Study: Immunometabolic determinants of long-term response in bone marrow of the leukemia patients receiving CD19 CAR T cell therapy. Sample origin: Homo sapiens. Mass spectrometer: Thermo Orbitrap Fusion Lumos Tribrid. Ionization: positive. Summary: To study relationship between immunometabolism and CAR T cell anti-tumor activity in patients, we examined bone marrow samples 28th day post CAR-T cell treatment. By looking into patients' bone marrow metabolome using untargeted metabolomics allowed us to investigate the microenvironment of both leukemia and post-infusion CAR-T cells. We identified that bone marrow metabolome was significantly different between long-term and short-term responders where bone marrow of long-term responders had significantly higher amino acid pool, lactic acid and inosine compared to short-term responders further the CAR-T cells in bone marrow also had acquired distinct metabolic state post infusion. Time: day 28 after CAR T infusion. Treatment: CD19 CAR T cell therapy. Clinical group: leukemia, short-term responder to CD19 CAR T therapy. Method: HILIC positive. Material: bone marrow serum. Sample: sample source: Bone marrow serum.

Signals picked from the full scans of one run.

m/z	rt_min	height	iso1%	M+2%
243.1829	1.68	4.7e5	-	-
143.1179	1.68	3.5e5	-	-
98.0600	1.68	2.2e5	-	-
341.1051	1.68	1.5e5	-	-
220.1333	1.69	9.6e5	-	-
701.5589	1.69	9.0e5	-	-
284.1282	1.69	6.0e5	-	-
568.3395	1.69	5.9e5	32	-
704.5777	1.69	5.6e5	28	-
547.3583	1.69	4.0e5	-	-
147.0764	1.69	2.5e5	-	-
151.0614	1.69	1.9e5	-	-
689.5587	1.69	1.8e5	-	-
366.1171	1.70	8.7e5	19	-
224.1756	1.70	2.0e5	-	-
208.1332	1.70	1.8e5	-	-
411.1747	1.70	1.6e5	-	-
427.3608	1.70	1.6e5	-	-
102.0549	1.71	1.6e5	-	-
663.4536	1.72	4.8e5	-	-
219.0570	1.72	4.2e5	-	-
729.5903	1.72	2.7e5	-	-
131.0684	1.72	1.9e5	-	-
676.5464	1.72	1.8e5	-	-
511.3587	1.72	1.8e5	-	-
345.2273	1.72	1.6e5	-	-
124.0869	1.73	1.8e6	-	-
279.1226	1.73	1.7e5	-	-
300.2171	1.73	1.5e5	-	-
432.2805	1.74	1.8e5	-	-
290.2691	1.75	2.7e5	-	-
242.0118	1.75	1.9e5	-	-
165.0659	1.77	2.9e5	-	-
120.0444	1.77	1.7e5	-	-
277.1912	1.77	1.6e5	-	-
436.2693	1.77	1.6e5	-	-
102.1277	1.78	1.2e6	-	-
285.0945	1.78	1.1e6	-	-
485.3584	1.78	4.0e5	32	-
180.1019	1.78	2.1e5	-	-
